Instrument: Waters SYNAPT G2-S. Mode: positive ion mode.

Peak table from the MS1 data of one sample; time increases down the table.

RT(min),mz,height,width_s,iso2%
21.15,816.6583,5.7e2,29,-
21.15,335.1230,5.1e2,29,-
21.15,805.4161,4.6e2,37,-
21.15,431.3913,4.1e2,20,-
21.15,495.5984,3.6e2,54,-
21.23,318.7180,8.8e2,123,-
21.23,468.5814,5.0e2,74,-
21.23,281.1876,5.0e2,29,-
21.23,635.4049,4.9e2,82,-
21.23,815.6350,4.8e2,34,-
21.23,198.1595,4.7e2,57,-
21.23,287.7792,4.6e2,61,-
21.29,429.2365,1.0e3,24,-
21.29,283.0479,8.4e2,160,-
21.29,430.0833,7.9e2,24,-
21.29,393.2079,7.7e2,262,-
21.29,175.1441,6.3e2,122,-
21.29,335.1264,5.8e2,32,-
21.29,813.6108,4.8e2,24,-
21.29,709.4409,4.7e2,24,-
21.29,468.3879,4.6e2,91,-
21.29,359.2381,4.6e2,66,-
21.29,116.8911,4.0e2,29,-
21.29,551.3244,4.0e2,29,-
21.29,456.5997,3.1e2,29,-
21.34,371.2317,8.4e2,45,-
21.34,679.4391,7.3e2,66,-
21.34,517.3490,7.0e2,54,-
21.34,717.3624,6.8e2,192,-
21.34,561.3781,6.7e2,98,-
21.34,298.3455,6.6e2,295,-
21.34,193.1702,5.9e2,34,-
21.34,363.3119,5.0e2,24,-
21.34,760.5836,4.8e2,33,-
21.34,290.1733,4.8e2,29,-
21.34,221.1387,4.4e2,78,-
21.34,745.5481,4.2e2,143,-
21.34,479.6227,3.8e2,49,-
21.34,315.1774,3.7e2,32,-
21.43,701.4023,1.1e3,82,-
21.43,842.6666,4.5e2,20,-
21.43,801.6080,4.2e2,37,-
21.43,461.1933,3.8e2,86,-
21.43,724.5172,3.4e2,45,-
21.48,763.2100,8.9e2,24,-
21.48,473.3226,6.6e2,69,-
21.48,505.1039,5.7e2,95,-
21.48,335.1668,5.7e2,34,-
21.48,162.0914,4.4e2,34,-
21.48,388.2534,4.2e2,54,-
21.48,210.1734,4.2e2,54,-
21.48,546.3981,3.9e2,44,-
21.48,775.6058,3.9e2,32,-
21.48,540.4439,3.7e2,53,-
21.57,483.1730,6.8e2,53,-
21.57,824.7622,5.7e2,115,-
21.57,638.6048,5.1e2,45,-
21.57,591.3828,5.0e2,98,-
21.62,843.6629,1.0e3,73,-
21.62,320.7176,8.5e2,110,-
21.62,366.1606,8.5e2,61,-
21.62,845.7031,8.2e2,45,-
21.62,349.3283,7.4e2,226,-
21.62,605.3968,6.4e2,78,-
21.62,693.4482,5.9e2,41,-
21.62,746.5510,4.8e2,54,-
21.62,281.0994,4.8e2,42,-
21.62,632.1113,4.5e2,57,-
21.62,175.1324,4.4e2,62,-
21.71,761.3875,8.4e2,167,-
21.71,266.1957,7.9e2,209,-
21.71,280.1897,7.2e2,49,-
21.71,734.5269,5.6e2,91,-
21.71,719.5181,5.0e2,71,-
21.71,815.6231,4.8e2,34,-
21.71,759.5641,4.6e2,32,-
21.71,537.4845,4.4e2,74,-
21.71,213.2405,3.9e2,61,-
21.71,400.9832,3.8e2,44,-
21.71,820.7311,3.7e2,46,-
21.76,430.0873,8.9e2,66,-
21.76,176.1065,8.8e2,147,-
21.76,322.1340,7.7e2,94,-
21.76,338.6878,5.9e2,45,-
21.76,705.4962,5.8e2,66,-
21.76,255.2303,4.4e2,44,-
21.76,512.4113,4.4e2,37,-
21.76,355.2199,4.2e2,54,-
21.76,323.1294,3.7e2,69,-
21.76,687.4368,3.6e2,24,-
21.82,703.4147,6.4e2,62,-
21.82,732.5445,6.0e2,115,-
21.82,608.3910,5.7e2,37,-
21.82,389.3967,4.9e2,61,-
21.82,324.2013,4.9e2,41,-
21.82,389.2487,4.8e2,54,-
21.82,315.1779,4.6e2,20,-
21.82,329.1928,3.5e2,41,-
21.90,731.1270,1.2e3,99,-
21.90,401.2632,7.1e2,86,-
21.90,811.6005,6.3e2,32,-
21.90,427.3880,6.1e2,118,-
21.90,234.1857,4.7e2,41,-
21.90,633.1079,4.5e2,32,-
21.90,790.5858,4.3e2,41,-
21.90,761.5713,4.1e2,32,-
21.90,253.1911,4.0e2,20,-
21.90,223.1756,3.8e2,37,-
21.96,395.1661,1.2e3,120,-
21.96,831.6865,1.1e3,29,-
21.96,816.6453,8.1e2,37,-
21.96,432.2772,7.4e2,205,-
21.96,239.1478,6.2e2,91,-
21.96,635.4083,5.9e2,37,-
21.96,285.2892,5.5e2,95,-
21.96,260.7600,5.4e2,103,-
21.96,381.1081,5.2e2,54,-
21.96,679.4297,5.1e2,37,-
21.96,261.1957,3.6e2,37,-
22.04,773.5787,5.6e2,61,-
22.04,226.1441,5.6e2,32,-
22.04,308.2315,5.1e2,25,-
22.04,188.1756,4.6e2,22,-
22.04,753.4705,4.5e2,94,-
22.10,237.1591,1.1e3,83,-
22.10,649.4237,6.0e2,111,-
22.10,748.5455,5.5e2,66,-
22.10,774.5849,5.4e2,29,-
22.10,810.7499,4.2e2,53,-
22.10,144.9274,4.1e2,74,-
22.10,278.1099,3.9e2,24,-
22.18,237.1943,8.5e2,41,-
22.18,193.1444,8.1e2,37,-
22.18,509.3545,7.1e2,29,-
22.18,459.2806,5.4e2,25,-
22.18,802.6327,4.2e2,42,-
22.18,792.6748,3.6e2,37,-
22.24,621.3933,9.0e2,83,-
22.24,564.3568,5.9e2,130,-
22.24,271.1511,4.6e2,57,-
22.24,379.1925,4.1e2,34,-
22.30,693.4554,7.5e2,69,-
22.30,803.6383,6.9e2,44,-
22.30,753.2356,6.3e2,120,-
22.30,614.1689,5.7e2,29,-
22.30,679.4425,5.3e2,49,-
22.30,357.2384,4.7e2,78,-
22.30,549.4831,4.5e2,62,-
22.38,723.5039,1.1e3,29,-
22.38,815.6336,1.0e3,24,-
22.38,476.3083,6.2e2,81,-
22.38,839.6135,6.2e2,29,-
22.38,411.1814,5.6e2,99,-
22.38,805.4150,5.4e2,119,-
22.38,844.6720,4.8e2,46,-
22.38,542.2600,4.1e2,29,-
22.38,287.1240,3.4e2,32,-
22.44,551.5013,7.2e2,123,-
22.44,341.3492,7.0e2,95,-
22.44,383.2504,6.6e2,54,-
22.44,605.4041,6.4e2,78,-
22.44,211.1803,5.8e2,164,-
22.44,363.3104,5.8e2,29,-
22.44,479.2763,5.2e2,46,-
22.44,747.5443,5.2e2,46,-
22.44,665.4491,4.9e2,69,-
22.44,379.1359,3.9e2,58,-
22.52,374.3401,8.8e2,332,-
22.52,696.6437,6.9e2,123,-
22.52,120.1018,6.3e2,169,-
22.52,611.3522,5.2e2,58,-
22.52,605.3926,4.5e2,29,-
22.52,310.2216,3.9e2,49,-
22.58,787.6146,8.4e2,54,-
22.58,750.5180,5.7e2,78,-
22.58,389.1916,5.5e2,157,-
22.58,410.2853,5.5e2,58,-
22.58,278.1071,4.7e2,41,-
22.58,828.6520,4.7e2,74,-
22.66,693.1766,6.3e2,172,-
22.66,655.3769,6.2e2,74,-
22.66,790.6362,6.0e2,132,-
22.66,539.1610,5.5e2,54,-
22.66,308.2166,5.2e2,61,-
22.66,566.6196,3.8e2,54,-
22.72,839.6414,7.8e2,49,-
22.72,649.4268,7.5e2,41,-
22.72,537.4853,6.5e2,66,-
22.72,101.0083,5.6e2,102,-
22.72,367.1528,5.4e2,86,-
22.72,575.3887,4.5e2,37,-
22.72,703.5049,4.3e2,24,-
22.72,224.1746,4.2e2,32,-
22.72,348.1574,4.1e2,24,-
22.72,402.4076,3.8e2,44,-
22.78,782.1477,1.3e3,123,-
22.78,629.3074,9.2e2,37,-
22.78,773.5815,7.4e2,37,-
22.78,533.3462,6.2e2,37,-
22.78,166.1334,5.9e2,132,-
